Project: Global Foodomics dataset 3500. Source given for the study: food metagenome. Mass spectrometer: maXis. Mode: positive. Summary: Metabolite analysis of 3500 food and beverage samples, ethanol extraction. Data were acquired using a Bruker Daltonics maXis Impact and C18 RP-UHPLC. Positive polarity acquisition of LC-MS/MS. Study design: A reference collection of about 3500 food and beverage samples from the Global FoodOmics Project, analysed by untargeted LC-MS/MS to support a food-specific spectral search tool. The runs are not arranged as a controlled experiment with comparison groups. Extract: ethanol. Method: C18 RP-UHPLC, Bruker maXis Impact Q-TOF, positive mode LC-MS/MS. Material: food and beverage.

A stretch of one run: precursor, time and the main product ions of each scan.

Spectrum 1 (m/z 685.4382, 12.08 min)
(383.319 9),
(384.321 5),
(411.345 6),
(523.477 8),
(615.497 45),
(616.501 17),
(617.474 10),
(618.482 5),
(682.516 6),
(685.438 100)

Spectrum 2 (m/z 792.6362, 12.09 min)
(101.070 5),
(792.634 100)

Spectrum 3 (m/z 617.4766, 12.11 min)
(327.254 9),
(455.986 15),
(477.982 14),
(540.009 50),
(558.013 10),
(615.495 45),
(615.577 20),
(617.478 100)

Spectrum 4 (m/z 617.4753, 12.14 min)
(313.242 6),
(327.256 5),
(393.975 4),
(409.334 6),
(477.987 7),
(507.440 9),
(508.443 7),
(529.422 6),
(540.005 19),
(558.012 7),
(615.361 4),
(615.495 10),
(615.578 17),
(617.475 100)

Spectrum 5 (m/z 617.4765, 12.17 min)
(313.236 12),
(331.954 11),
(335.218 9),
(353.263 10),
(475.992 9),
(477.985 9),
(507.443 13),
(508.444 7),
(540.004 10),
(615.500 10),
(615.584 17),
(617.476 100)

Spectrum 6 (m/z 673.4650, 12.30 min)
(184.074 7),
(377.273 4),
(383.315 7),
(405.302 3),
(411.345 11),
(433.337 3),
(439.370 4),
(440.384 4),
(461.358 5),
(605.475 100),
(606.480 43),
(607.484 13),
(670.504 6)

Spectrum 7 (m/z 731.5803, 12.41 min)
(293.207 2),
(319.226 9),
(321.239 6),
(323.257 4),
(409.329 3),
(411.344 4),
(449.330 4),
(473.321 3),
(475.337 3),
(641.511 4),
(643.530 3),
(729.565 73),
(731.580 100)

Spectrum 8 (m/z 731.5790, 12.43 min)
(293.208 3),
(319.219 6),
(321.241 6),
(411.357 3),
(445.294 4),
(613.474 3),
(641.505 3),
(729.565 84),
(731.579 100)

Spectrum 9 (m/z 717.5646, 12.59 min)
(335.257 9),
(355.290 7),
(461.327 6),
(547.476 7),
(717.564 100)

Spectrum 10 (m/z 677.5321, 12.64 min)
(155.069 10),
(184.075 8),
(327.255 8),
(355.288 8),
(421.296 9),
(449.329 6),
(523.472 19),
(524.479 6),
(545.452 14),
(546.453 6),
(675.506 13),
(675.559 5),
(677.531 100)

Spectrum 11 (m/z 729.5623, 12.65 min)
(149.132 6),
(319.223 13),
(321.239 7),
(409.345 5),
(433.337 6),
(447.310 7),
(658.510 15),
(685.436 16),
(686.447 12),
(727.470 5),
(729.561 100)

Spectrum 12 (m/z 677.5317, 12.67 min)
(125.020 2),
(155.069 6),
(156.070 2),
(299.223 3),
(327.253 4),
(355.288 8),
(419.272 2),
(421.297 8),
(449.323 4),
(523.474 14),
(524.476 5),
(545.457 15),
(546.458 5),
(551.507 4),
(573.484 3),
(675.524 14),
(677.532 100)

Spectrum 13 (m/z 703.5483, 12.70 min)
(155.068 7),
(327.256 4),
(381.297 5),
(421.294 7),
(549.490 13),
(550.493 4),
(571.468 16),
(577.520 8),
(599.503 8),
(600.499 10),
(701.535 18),
(703.549 100)

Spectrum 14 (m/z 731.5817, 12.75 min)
(321.242 7),
(411.341 9),
(503.369 6),
(587.468 4),
(615.500 5),
(729.570 18),
(731.579 100)

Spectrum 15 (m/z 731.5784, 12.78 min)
(293.208 5),
(319.223 2),
(321.240 15),
(322.241 2),
(411.344 4),
(433.333 2),
(439.384 2),
(447.310 1),
(453.364 2),
(475.339 9),
(476.344 3),
(503.372 2),
(559.433 2),
(576.501 1),
(593.523 2),
(615.494 5),
(616.499 2),
(617.505 1),
(729.563 22),
(731.579 100)

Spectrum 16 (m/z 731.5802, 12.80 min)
(123.118 1),
(293.208 5),
(294.205 1),
(321.240 12),
(322.247 2),
(323.259 2),
(411.349 5),
(412.348 1),
(433.335 1),
(439.384 1),
(447.307 1),
(453.357 1),
(475.341 8),
(476.344 2),
(503.370 2),
(559.433 2),
(587.464 2),
(593.520 2),
(615.498 5),
(616.504 4),
(729.564 14),
(731.580 100)

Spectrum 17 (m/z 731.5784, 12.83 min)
(293.208 11),
(294.212 2),
(321.241 13),
(322.241 3),
(323.255 2),
(411.348 4),
(412.349 2),
(433.330 1),
(437.361 1),
(439.379 3),
(440.377 2),
(447.310 2),
(448.309 1),
(475.337 6),
(476.338 2),
(477.354 2),
(503.377 2),
(505.387 1),
(531.401 2),
(559.432 3),
(587.466 4),
(615.490 5),
(616.500 1),
(729.566 10),
(731.579 100)

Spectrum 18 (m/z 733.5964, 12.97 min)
(295.222 3),
(321.241 13),
(322.243 4),
(323.257 5),
(411.346 5),
(439.378 3),
(447.307 4),
(475.336 3),
(477.352 3),
(615.492 4),
(617.510 3),
(730.566 5),
(731.582 85),
(733.595 100)

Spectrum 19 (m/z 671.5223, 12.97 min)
(225.220 4),
(369.302 8),
(391.288 8),
(407.316 9),
(408.322 4),
(429.303 5),
(561.487 11),
(562.488 4),
(583.468 5),
(605.510 6),
(671.523 100)

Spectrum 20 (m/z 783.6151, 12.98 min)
(124.086 5),
(184.071 3),
(319.227 8),
(320.228 3),
(321.239 3),
(501.351 2),
(606.624 4),
(639.491 3),
(640.500 4),
(645.507 15),
(646.512 6),
(717.561 3),
(781.506 2),
(781.591 6),
(783.611 100)

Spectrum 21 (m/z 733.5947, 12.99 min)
(321.241 11),
(322.246 2),
(323.254 5),
(411.348 7),
(412.352 2),
(433.329 2),
(447.309 2),
(475.340 4),
(477.350 2),
(561.452 2),
(615.496 3),
(617.516 2),
(730.568 3),
(731.580 70),
(733.594 100)

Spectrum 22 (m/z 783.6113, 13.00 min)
(124.087 3),
(184.072 5),
(319.228 10),
(321.235 4),
(465.392 3),
(467.411 3),
(527.370 2),
(639.497 5),
(645.500 9),
(646.508 7),
(697.538 3),
(698.552 3),
(717.560 3),
(781.596 8),
(783.610 100)

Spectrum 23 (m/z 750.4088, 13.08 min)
(709.381 100),
(710.383 51),
(711.380 52),
(712.383 17),
(713.387 4)

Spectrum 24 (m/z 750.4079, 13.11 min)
(709.382 100),
(710.384 46),
(711.378 49),
(712.383 13)

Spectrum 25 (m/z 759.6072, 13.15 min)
(120.966 5),
(164.008 3),
(184.074 100),
(185.077 7),
(365.105 5),
(599.507 3),
(623.507 3),
(757.594 10),
(759.610 22)
